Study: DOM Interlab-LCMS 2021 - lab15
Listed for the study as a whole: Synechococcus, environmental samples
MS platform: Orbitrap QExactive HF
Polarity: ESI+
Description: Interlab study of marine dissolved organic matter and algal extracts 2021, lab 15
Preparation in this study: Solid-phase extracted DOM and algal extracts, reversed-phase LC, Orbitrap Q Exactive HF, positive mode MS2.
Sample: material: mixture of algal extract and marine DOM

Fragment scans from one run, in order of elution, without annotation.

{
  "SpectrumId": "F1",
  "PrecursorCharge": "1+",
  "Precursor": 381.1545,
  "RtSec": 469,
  "mz": [265.1228,289.1231,293.1178,307.1335,321.1123,321.1500,349.1465,353.1377,363.1590,381.1490],
  "intensity": [0.173,0.185,0.218,0.212,0.294,0.335,0.208,0.203,0.174,1.000]
}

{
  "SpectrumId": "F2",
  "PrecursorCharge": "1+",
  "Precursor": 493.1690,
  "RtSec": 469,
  "mz": [173.0962,203.1068,281.0807,303.3257,303.3482,433.1529,449.1409,475.1661,475.2081,493.1679],
  "intensity": [0.049,0.050,0.048,0.090,0.118,0.054,0.049,0.067,0.064,1.000]
}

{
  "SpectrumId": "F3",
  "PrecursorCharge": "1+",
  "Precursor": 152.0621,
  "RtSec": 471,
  "mz": [58.9286,92.0502,95.0859,96.8957,110.0603,124.0218,124.0759,124.1122,142.0851,152.0621],
  "intensity": [0.014,0.018,0.015,0.012,0.024,0.045,0.041,0.026,0.013,1.000]
}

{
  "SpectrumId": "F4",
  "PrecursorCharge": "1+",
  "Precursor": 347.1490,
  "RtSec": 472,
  "mz": [213.0911,227.1065,241.0861,241.1223,269.1171,287.0901,287.1266,301.1419,329.1356,347.1450],
  "intensity": [0.116,0.141,0.124,0.154,0.129,0.142,0.192,0.146,0.131,1.000]
}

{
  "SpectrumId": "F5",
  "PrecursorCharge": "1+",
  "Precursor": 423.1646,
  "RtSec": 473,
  "mz": [175.0755,218.0971,239.0058,239.1066,243.1016,285.1119,303.1226,303.3274,303.3484,423.1634],
  "intensity": [0.064,0.160,0.073,0.078,0.067,0.072,0.067,0.082,0.076,1.000]
}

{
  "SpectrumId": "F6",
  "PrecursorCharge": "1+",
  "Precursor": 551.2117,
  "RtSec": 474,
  "mz": [173.0962,191.0700,201.0912,205.0867,227.1074,303.3453,507.1863,519.1522,533.2131,551.2131],
  "intensity": [0.135,0.132,0.138,0.122,0.158,0.123,0.121,0.183,0.129,1.000]
}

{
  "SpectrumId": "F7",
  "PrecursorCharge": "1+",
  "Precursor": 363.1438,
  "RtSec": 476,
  "mz": [215.1068,229.0865,243.1017,257.1172,271.0960,285.1115,303.1230,317.1350,345.1300,363.1404],
  "intensity": [0.078,0.086,0.114,0.101,0.091,0.126,0.132,0.108,0.100,1.000]
}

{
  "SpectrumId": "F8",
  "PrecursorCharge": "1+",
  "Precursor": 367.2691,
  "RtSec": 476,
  "mz": [279.1015,279.1378,293.1174,293.1538,307.0963,307.1347,321.1155,321.1506,335.1312,339.1587],
  "intensity": [0.648,0.696,0.754,0.620,0.683,1.000,0.483,0.810,0.505,0.508]
}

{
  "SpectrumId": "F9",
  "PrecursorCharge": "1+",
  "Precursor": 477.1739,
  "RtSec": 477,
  "mz": [187.0753,241.0853,251.1064,303.3447,311.1280,339.1221,399.1439,459.1719,459.2091,477.1747],
  "intensity": [0.043,0.042,0.047,0.073,0.050,0.066,0.050,0.048,0.047,1.000]
}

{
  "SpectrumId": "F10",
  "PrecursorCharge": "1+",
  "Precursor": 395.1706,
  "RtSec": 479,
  "mz": [201.0914,289.1221,303.3314,321.1494,335.1282,349.1439,363.1056,363.1577,377.1752,395.1681],
  "intensity": [0.164,0.173,0.236,0.162,0.224,0.210,0.160,0.234,0.202,1.000]
}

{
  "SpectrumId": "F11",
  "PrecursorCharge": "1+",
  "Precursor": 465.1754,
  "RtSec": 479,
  "mz": [173.0962,219.7573,303.3292,303.3489,327.1222,391.1898,405.1654,415.1394,433.1574,465.1736],
  "intensity": [0.058,0.064,0.070,0.062,0.058,0.052,0.054,0.055,0.057,1.000]
}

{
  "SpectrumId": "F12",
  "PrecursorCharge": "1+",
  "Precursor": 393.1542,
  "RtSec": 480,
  "mz": [213.0912,218.9506,227.1069,255.1019,269.1177,303.3298,315.1229,333.1330,375.1447,393.1526],
  "intensity": [0.074,0.068,0.075,0.079,0.072,0.065,0.070,0.091,0.095,1.000]
}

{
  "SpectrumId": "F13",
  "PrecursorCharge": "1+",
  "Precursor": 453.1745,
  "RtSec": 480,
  "mz": [125.0601,225.0916,227.1065,237.1268,253.1213,303.3294,407.1855,421.1649,435.1752,453.1739],
  "intensity": [0.097,0.094,0.124,0.088,0.090,0.093,0.090,0.132,0.160,1.000]
}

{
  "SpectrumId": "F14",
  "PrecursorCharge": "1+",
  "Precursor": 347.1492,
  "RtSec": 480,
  "mz": [213.0911,227.1068,241.1223,255.1014,269.1171,287.0908,287.1268,301.1426,329.1357,347.1457],
  "intensity": [0.096,0.133,0.138,0.106,0.111,0.154,0.172,0.140,0.119,1.000]
}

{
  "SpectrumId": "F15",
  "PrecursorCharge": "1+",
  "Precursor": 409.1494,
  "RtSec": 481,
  "mz": [151.0756,213.0901,243.1005,253.0846,271.0949,289.1052,331.1156,349.1241,349.1426,409.1453],
  "intensity": [0.133,0.054,0.068,0.054,0.063,0.053,0.055,0.053,0.063,1.000]
}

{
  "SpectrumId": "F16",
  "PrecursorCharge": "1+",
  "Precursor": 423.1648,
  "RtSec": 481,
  "mz": [177.0910,197.0959,218.9049,225.0910,227.1068,257.1170,303.3427,331.1339,345.1324,423.1633],
  "intensity": [0.058,0.059,0.127,0.063,0.058,0.072,0.107,0.059,0.053,1.000]
}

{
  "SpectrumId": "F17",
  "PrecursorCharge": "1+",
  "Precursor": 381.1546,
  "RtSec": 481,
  "mz": [293.1170,303.3384,307.1332,321.1119,321.1508,335.1306,335.1670,353.1387,363.2551,381.1495],
  "intensity": [0.258,0.214,0.266,0.314,0.251,0.182,0.248,0.222,0.302,1.000]
}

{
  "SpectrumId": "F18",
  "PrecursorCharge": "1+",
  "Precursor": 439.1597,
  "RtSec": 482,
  "mz": [168.1386,303.3351,305.1180,319.1324,333.1118,379.1180,379.1545,393.1693,407.1818,439.1541],
  "intensity": [0.083,0.118,0.082,0.100,0.086,0.078,0.095,0.094,0.089,1.000]
}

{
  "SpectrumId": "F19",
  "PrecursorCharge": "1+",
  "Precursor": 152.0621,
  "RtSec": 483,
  "mz": [61.0806,106.0655,106.0737,110.0605,120.0446,124.0760,124.0839,124.1122,134.0680,152.0622],
  "intensity": [0.014,0.016,0.027,0.014,0.014,0.050,0.022,0.043,0.014,1.000]
}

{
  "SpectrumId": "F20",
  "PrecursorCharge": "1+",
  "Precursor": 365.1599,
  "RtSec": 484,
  "mz": [245.1175,273.1120,287.1278,291.1384,305.1171,305.1385,305.1560,337.1435,347.1493,365.1550],
  "intensity": [0.143,0.137,0.129,0.122,0.182,0.157,0.151,0.148,0.135,1.000]
}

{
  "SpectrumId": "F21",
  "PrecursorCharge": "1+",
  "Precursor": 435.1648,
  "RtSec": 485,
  "mz": [159.0806,255.1020,265.1230,303.3383,311.1285,357.1324,389.1608,403.1396,417.1554,435.1633],
  "intensity": [0.039,0.051,0.048,0.079,0.039,0.078,0.043,0.065,0.061,1.000]
}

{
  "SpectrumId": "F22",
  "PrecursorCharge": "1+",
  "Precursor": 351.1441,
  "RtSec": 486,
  "mz": [231.1016,245.1172,273.1119,291.1015,291.1221,291.1378,305.1380,319.1135,323.1281,351.1422],
  "intensity": [0.106,0.102,0.108,0.136,0.126,0.111,0.091,0.088,0.103,1.000]
}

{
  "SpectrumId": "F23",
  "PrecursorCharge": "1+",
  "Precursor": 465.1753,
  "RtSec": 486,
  "mz": [175.0756,233.0808,239.1069,281.1173,303.3372,309.1125,429.1524,433.1590,447.1655,465.1735],
  "intensity": [0.051,0.044,0.045,0.046,0.047,0.046,0.043,0.068,0.082,1.000]
}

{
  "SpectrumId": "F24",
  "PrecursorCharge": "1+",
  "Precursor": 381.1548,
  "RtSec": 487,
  "mz": [215.1068,293.1174,307.1335,321.1158,321.1503,335.1669,349.1449,353.1395,363.1588,381.1498],
  "intensity": [0.151,0.175,0.191,0.211,0.275,0.216,0.192,0.155,0.142,1.000]
}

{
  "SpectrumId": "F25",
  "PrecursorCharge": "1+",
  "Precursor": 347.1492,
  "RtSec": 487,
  "mz": [95.0861,97.1017,119.0859,189.1639,227.1068,241.1224,287.1269,301.1425,329.1366,347.1464],
  "intensity": [0.147,0.119,0.145,0.154,0.121,0.120,0.181,0.117,0.133,1.000]
}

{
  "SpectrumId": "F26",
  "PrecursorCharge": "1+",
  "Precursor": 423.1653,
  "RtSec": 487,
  "mz": [135.0806,175.0077,271.1323,285.1126,303.3473,313.1072,331.0965,363.1181,405.1537,423.1635],
  "intensity": [0.062,0.104,0.062,0.084,0.077,0.068,0.059,0.119,0.068,1.000]
}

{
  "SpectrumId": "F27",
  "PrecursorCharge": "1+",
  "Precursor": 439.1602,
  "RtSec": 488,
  "mz": [213.0910,241.1227,301.1074,319.1348,333.1128,393.1315,393.1715,411.1814,421.2004,439.1559],
  "intensity": [0.077,0.081,0.086,0.081,0.086,0.078,0.080,0.085,0.088,1.000]
}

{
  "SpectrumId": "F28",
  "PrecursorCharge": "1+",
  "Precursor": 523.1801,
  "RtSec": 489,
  "mz": [83.0496,95.0497,135.0806,153.0546,187.0759,303.3267,303.3481,491.1539,491.2015,523.1786],
  "intensity": [0.075,0.075,0.113,0.084,0.082,0.128,0.130,0.096,0.120,1.000]
}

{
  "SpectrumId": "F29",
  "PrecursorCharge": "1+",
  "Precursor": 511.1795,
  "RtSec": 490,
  "mz": [83.0497,147.0802,159.0805,167.0705,177.0913,220.0800,303.3271,303.3473,377.1350,511.1765],
  "intensity": [0.089,0.094,0.114,0.091,0.101,0.124,0.123,0.098,0.096,1.000]
}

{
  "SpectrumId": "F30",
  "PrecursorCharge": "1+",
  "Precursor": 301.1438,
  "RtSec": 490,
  "mz": [199.1117,213.0911,213.1274,227.1066,241.0858,241.1223,241.1587,255.1017,255.1378,301.1423],
  "intensity": [0.112,0.150,0.127,0.167,0.214,0.261,0.119,0.114,0.156,1.000]
}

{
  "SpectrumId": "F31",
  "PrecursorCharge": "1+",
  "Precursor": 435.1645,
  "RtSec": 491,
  "mz": [218.1950,283.0963,287.1271,297.1121,303.3302,329.1370,339.1230,389.1599,417.1546,435.1632],
  "intensity": [0.078,0.042,0.036,0.045,0.066,0.036,0.039,0.049,0.070,1.000]
}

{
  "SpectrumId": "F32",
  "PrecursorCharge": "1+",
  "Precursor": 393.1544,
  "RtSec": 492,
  "mz": [217.8987,227.1072,255.1013,287.1276,303.3377,315.1225,333.1329,361.1244,375.1396,393.1524],
  "intensity": [0.086,0.067,0.064,0.083,0.099,0.062,0.076,0.069,0.086,1.000]
}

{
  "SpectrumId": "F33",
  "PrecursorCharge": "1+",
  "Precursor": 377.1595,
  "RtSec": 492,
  "mz": [239.1066,243.1017,271.1322,299.1277,317.0992,317.1347,331.1522,359.1460,359.2330,377.1578],
  "intensity": [0.109,0.087,0.084,0.110,0.111,0.153,0.112,0.112,0.186,1.000]
}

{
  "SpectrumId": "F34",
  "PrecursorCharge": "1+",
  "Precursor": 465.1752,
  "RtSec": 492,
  "mz": [107.0860,145.1016,187.1122,267.1019,281.1174,303.3323,313.1066,387.1438,447.1648,465.1736],
  "intensity": [0.040,0.047,0.042,0.037,0.042,0.093,0.037,0.039,0.043,1.000]
}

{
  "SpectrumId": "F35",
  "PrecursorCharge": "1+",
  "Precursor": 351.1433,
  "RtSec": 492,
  "mz": [231.1020,263.1067,273.1124,277.1229,291.1020,291.1226,291.1382,305.1385,323.1283,351.1423],
  "intensity": [0.046,0.046,0.051,0.050,0.048,0.050,0.054,0.051,0.048,1.000]
}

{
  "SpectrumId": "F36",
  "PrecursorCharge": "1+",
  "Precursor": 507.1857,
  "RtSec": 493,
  "mz": [159.0808,191.0696,215.1065,271.0969,303.3425,447.1691,457.1490,475.2098,489.1765,507.1840],
  "intensity": [0.045,0.047,0.047,0.041,0.046,0.043,0.056,0.046,0.047,1.000]
}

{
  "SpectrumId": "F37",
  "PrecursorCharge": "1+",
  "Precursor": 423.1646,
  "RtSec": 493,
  "mz": [215.1070,253.1227,267.1013,289.1067,303.1220,303.1400,303.3468,335.1287,363.1602,423.1631],
  "intensity": [0.063,0.055,0.069,0.054,0.055,0.053,0.070,0.060,0.084,1.000]
}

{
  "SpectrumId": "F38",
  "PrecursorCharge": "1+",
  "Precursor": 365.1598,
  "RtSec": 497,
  "mz": [217.0860,227.1072,259.1331,277.1227,287.1280,291.1394,305.1017,305.1175,305.1552,365.1555],
  "intensity": [0.116,0.107,0.123,0.133,0.130,0.116,0.115,0.167,0.178,1.000]
}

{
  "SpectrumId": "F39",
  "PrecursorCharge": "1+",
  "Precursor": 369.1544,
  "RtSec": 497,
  "mz": [281.1173,295.1333,309.1130,309.1489,323.1283,323.1639,337.1445,341.1383,351.1221,351.1592],
  "intensity": [0.802,0.864,0.948,1.000,0.775,0.925,0.634,0.667,0.596,0.836]
}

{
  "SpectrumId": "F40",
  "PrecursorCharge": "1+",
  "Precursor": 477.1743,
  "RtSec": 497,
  "mz": [219.9496,267.1014,303.3384,339.1234,399.1456,427.1388,445.1519,459.1650,459.2022,477.1738],
  "intensity": [0.076,0.050,0.091,0.045,0.045,0.047,0.085,0.088,0.063,1.000]
}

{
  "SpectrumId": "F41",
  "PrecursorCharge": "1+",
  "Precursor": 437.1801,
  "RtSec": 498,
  "mz": [135.0807,218.9091,257.1176,303.3287,345.1338,349.1449,373.1293,405.1188,419.1695,437.1788],
  "intensity": [0.073,0.150,0.076,0.079,0.081,0.067,0.071,0.093,0.112,1.000]
}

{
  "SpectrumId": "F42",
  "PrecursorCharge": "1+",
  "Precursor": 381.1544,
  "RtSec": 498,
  "mz": [293.1176,293.1545,303.1226,307.1345,321.1155,321.1508,335.1662,353.1385,353.1736,381.1501],
  "intensity": [0.161,0.150,0.153,0.205,0.310,0.283,0.221,0.218,0.151,1.000]
}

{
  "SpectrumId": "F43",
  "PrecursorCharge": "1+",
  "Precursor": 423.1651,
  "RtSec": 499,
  "mz": [185.0963,213.0912,217.8082,257.0815,285.1125,303.3435,313.1073,335.1278,363.1589,423.1628],
  "intensity": [0.072,0.056,0.133,0.054,0.063,0.132,0.063,0.054,0.083,1.000]
}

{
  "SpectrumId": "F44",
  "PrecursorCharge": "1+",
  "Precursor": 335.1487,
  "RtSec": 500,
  "mz": [215.1067,229.1222,257.1173,275.0913,275.1068,275.1275,289.1433,303.1230,317.1349,335.1475],
  "intensity": [0.065,0.055,0.070,0.075,0.054,0.084,0.057,0.055,0.065,1.000]
}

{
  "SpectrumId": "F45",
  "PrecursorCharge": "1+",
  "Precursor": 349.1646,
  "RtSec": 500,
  "mz": [215.1069,229.0863,229.1227,243.1018,271.0959,289.1068,303.1224,317.0985,331.1537,349.1606],
  "intensity": [0.131,0.124,0.126,0.168,0.146,0.205,0.125,0.121,0.119,1.000]
}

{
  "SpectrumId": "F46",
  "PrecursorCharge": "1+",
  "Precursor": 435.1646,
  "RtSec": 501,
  "mz": [227.1066,237.0911,253.1225,255.1021,315.1228,343.1539,357.1328,403.1397,417.1560,435.1634],
  "intensity": [0.043,0.037,0.042,0.039,0.057,0.036,0.043,0.047,0.059,1.000]
}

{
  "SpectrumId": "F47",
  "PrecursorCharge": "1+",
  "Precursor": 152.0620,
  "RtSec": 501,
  "mz": [67.9712,109.0654,110.0605,110.0686,122.0605,124.0760,124.0840,134.0683,137.0839,152.0623],
  "intensity": [0.013,0.019,0.033,0.015,0.012,0.041,0.028,0.017,0.021,1.000]
}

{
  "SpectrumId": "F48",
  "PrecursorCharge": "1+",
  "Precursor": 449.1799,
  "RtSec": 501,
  "mz": [173.0964,267.1018,269.1171,303.3434,371.1494,389.1236,389.1604,403.1734,417.1155,449.1789],
  "intensity": [0.046,0.048,0.049,0.082,0.050,0.066,0.056,0.049,0.049,1.000]
}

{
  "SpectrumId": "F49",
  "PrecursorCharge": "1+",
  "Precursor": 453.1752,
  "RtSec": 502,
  "mz": [123.0807,153.0548,167.0708,173.0965,213.0915,287.0915,303.3453,305.1177,407.1848,453.1736],
  "intensity": [0.083,0.073,0.078,0.075,0.078,0.088,0.137,0.088,0.071,1.000]
}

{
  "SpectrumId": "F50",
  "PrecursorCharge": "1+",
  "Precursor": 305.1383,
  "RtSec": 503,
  "mz": [185.0962,199.1118,217.0863,227.1066,231.1016,245.0812,245.1174,259.1329,287.1275,305.1369],
  "intensity": [0.047,0.046,0.049,0.048,0.061,0.073,0.117,0.058,0.046,1.000]
}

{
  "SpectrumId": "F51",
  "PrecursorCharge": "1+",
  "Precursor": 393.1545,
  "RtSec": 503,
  "mz": [217.9957,227.1069,255.1018,273.1113,287.1277,303.3284,315.1226,333.1329,375.1398,393.1529],
  "intensity": [0.082,0.060,0.076,0.088,0.070,0.061,0.067,0.089,0.093,1.000]
}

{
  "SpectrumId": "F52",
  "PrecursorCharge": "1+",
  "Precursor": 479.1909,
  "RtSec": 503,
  "mz": [191.0701,211.1127,219.9403,303.3280,303.3483,323.1286,401.1586,429.1538,447.1257,479.1891],
  "intensity": [0.052,0.055,0.065,0.054,0.074,0.065,0.052,0.077,0.052,1.000]
}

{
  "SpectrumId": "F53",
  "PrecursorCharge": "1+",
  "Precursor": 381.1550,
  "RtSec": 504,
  "mz": [293.1538,303.3312,307.1339,321.1156,321.1514,335.1299,335.1664,353.1393,353.1751,381.1521],
  "intensity": [0.121,0.122,0.174,0.208,0.218,0.151,0.204,0.154,0.128,1.000]
}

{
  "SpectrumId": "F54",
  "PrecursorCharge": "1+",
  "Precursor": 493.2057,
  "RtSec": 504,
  "mz": [83.0498,179.0700,255.1016,303.3292,303.3491,337.1445,443.1677,461.1461,475.1979,493.2053],
  "intensity": [0.063,0.069,0.075,0.108,0.094,0.068,0.064,0.098,0.067,1.000]
}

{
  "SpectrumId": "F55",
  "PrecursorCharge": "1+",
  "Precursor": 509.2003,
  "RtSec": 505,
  "mz": [159.0804,163.0755,171.1170,175.0752,215.0694,241.0866,303.3283,303.3453,449.1951,509.2002],
  "intensity": [0.071,0.075,0.069,0.099,0.067,0.065,0.065,0.076,0.064,1.000]
}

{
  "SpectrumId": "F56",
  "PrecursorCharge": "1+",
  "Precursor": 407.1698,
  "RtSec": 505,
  "mz": [217.9158,227.1072,269.1178,303.3466,329.1368,347.1126,347.1450,389.1576,389.2806,407.1686],
  "intensity": [0.095,0.077,0.075,0.076,0.075,0.070,0.078,0.101,0.061,1.000]
}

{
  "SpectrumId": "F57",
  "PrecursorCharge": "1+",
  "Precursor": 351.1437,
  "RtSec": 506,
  "mz": [231.1018,245.1175,263.1068,273.1120,291.1021,291.1224,291.1383,303.3377,323.1276,351.1425],
  "intensity": [0.114,0.099,0.108,0.108,0.127,0.128,0.191,0.103,0.089,1.000]
}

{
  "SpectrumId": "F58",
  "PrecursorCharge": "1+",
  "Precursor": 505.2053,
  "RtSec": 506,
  "mz": [218.1197,303.3306,339.1225,353.1378,445.1487,473.1462,473.1862,487.1592,487.1985,505.2048],
  "intensity": [0.157,0.138,0.072,0.064,0.072,0.070,0.073,0.070,0.098,1.000]
}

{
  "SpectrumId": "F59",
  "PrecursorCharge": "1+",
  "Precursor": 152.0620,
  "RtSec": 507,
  "mz": [67.0550,96.0450,110.0604,124.0758,124.0840,124.1123,134.0965,152.0621],
  "intensity": [0.019,0.021,0.045,0.021,0.018,0.021,0.014,1.000]
}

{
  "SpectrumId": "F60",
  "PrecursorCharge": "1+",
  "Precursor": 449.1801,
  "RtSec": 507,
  "mz": [143.1181,173.1287,297.1118,303.3281,343.1173,343.1544,389.1591,417.1562,431.1749,449.1788],
  "intensity": [0.094,0.054,0.055,0.066,0.053,0.047,0.052,0.068,0.056,1.000]
}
